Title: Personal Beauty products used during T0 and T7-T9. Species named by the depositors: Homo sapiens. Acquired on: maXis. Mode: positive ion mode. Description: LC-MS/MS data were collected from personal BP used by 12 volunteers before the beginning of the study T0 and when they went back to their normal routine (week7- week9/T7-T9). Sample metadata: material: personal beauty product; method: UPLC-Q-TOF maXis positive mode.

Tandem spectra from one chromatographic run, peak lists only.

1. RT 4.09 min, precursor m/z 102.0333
79.017	773
88.023	999
91.966	302
97.029	421

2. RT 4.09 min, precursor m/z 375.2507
198.183	974
242.211	466
244.159	433
245.042	458
256.191	999
315.087	516
333.204	375
351.189	333
354.962	516
375.249	383

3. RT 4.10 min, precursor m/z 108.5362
87.002	262
90.949	212
97.513	258
98.513	999
106.519	208

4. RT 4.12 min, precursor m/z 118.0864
117.982	72
118.062	104
118.085	999
118.299	129

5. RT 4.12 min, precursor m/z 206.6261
174.001	476
180.143	430
186.117	999
187.109	461
195.118	538
196.088	461
203.104	423
204.057	377
204.134	622
205.125	476

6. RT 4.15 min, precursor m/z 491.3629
103.039	561
212.201	999
251.119	396
254.045	479
319.041	438
333.127	537
334.740	405
364.672	413
371.227	462
427.759	413

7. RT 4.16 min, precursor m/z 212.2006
125.995	101
135.966	103
143.998	131
149.941	141
153.056	155
156.036	157
165.856	131
180.085	131
195.134	152
212.203	999

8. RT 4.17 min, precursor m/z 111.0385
79.012	652
87.006	678
88.023	573
96.007	443
97.028	591
99.012	999
100.012	321
100.032	487
108.026	495

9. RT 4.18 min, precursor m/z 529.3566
141.106	203
158.083	197
171.115	185
185.091	999
186.094	361
324.082	203
356.924	194
410.300	414
428.813	197
529.355	491

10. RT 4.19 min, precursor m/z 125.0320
90.016	999
102.028	696
102.970	571

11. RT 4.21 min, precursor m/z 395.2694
83.020	187
118.086	999
119.090	205
211.204	137
280.114	165
297.151	140
329.180	128
352.905	131
371.155	131
379.116	137

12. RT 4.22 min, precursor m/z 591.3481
87.046	119
89.060	117
90.020	174
179.080	159
192.091	115
254.714	135
278.190	999
279.194	157
280.200	115
390.104	123

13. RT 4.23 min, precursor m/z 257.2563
109.099	132
133.100	132
144.138	161
175.114	161
183.174	132
203.180	148
206.058	148
212.200	361
213.212	207
257.258	999

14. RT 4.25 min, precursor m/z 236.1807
83.087	94
112.998	99
145.093	209
154.083	88
165.160	93
171.111	999
173.115	87
183.172	238
226.218	251
236.181	226

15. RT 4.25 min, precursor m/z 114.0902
91.956	26
93.131	14
114.091	999

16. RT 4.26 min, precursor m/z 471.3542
133.081	326
157.085	305
171.113	999
226.216	709
265.147	300
307.703	419
337.105	342
347.096	285
353.301	300
471.353	833

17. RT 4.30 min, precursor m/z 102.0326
79.014	432
88.023	999
89.023	455
91.026	142
97.028	820
100.032	470

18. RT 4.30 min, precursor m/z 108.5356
90.949	312
97.031	546
97.516	515
97.578	101
98.510	999
106.521	578

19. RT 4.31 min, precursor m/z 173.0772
114.086	920
148.975	999
160.088	808
160.171	159

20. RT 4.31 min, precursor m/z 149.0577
87.040	538
96.031	756
105.040	692
117.044	845
130.971	999

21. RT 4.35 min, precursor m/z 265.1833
141.102	161
185.093	505
186.099	169
199.103	127
207.029	150
215.026	113
226.217	999
229.114	161
237.073	229
247.235	130

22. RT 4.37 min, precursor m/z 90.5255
79.016	376
88.023	999

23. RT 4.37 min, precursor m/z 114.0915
94.046	372
114.091	999

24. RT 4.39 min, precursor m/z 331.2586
96.032	129
149.058	187
185.016	118
191.065	143
212.200	999
213.203	223
213.220	114
214.213	120
290.155	111
331.261	691

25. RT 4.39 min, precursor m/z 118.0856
116.363	70
118.086	999

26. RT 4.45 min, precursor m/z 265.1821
95.088	412
112.101	333
170.127	999
171.130	333
173.047	351
178.068	654
204.938	478
209.068	400
219.050	527
224.965	369

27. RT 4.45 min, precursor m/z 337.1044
123.122	262
128.065	262
129.053	289
171.026	285
187.126	240
226.214	267
227.150	262
296.182	235
303.303	240
337.103	999

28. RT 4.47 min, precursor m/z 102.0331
79.016	444
88.023	438
90.020	99
97.028	999

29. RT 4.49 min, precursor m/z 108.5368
77.994	688
87.001	830
90.945	597
97.028	999
98.910	376

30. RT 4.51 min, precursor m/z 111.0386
90.490	438
90.528	613
90.566	95
91.537	357
97.029	510
98.511	999
99.528	999
108.819	219
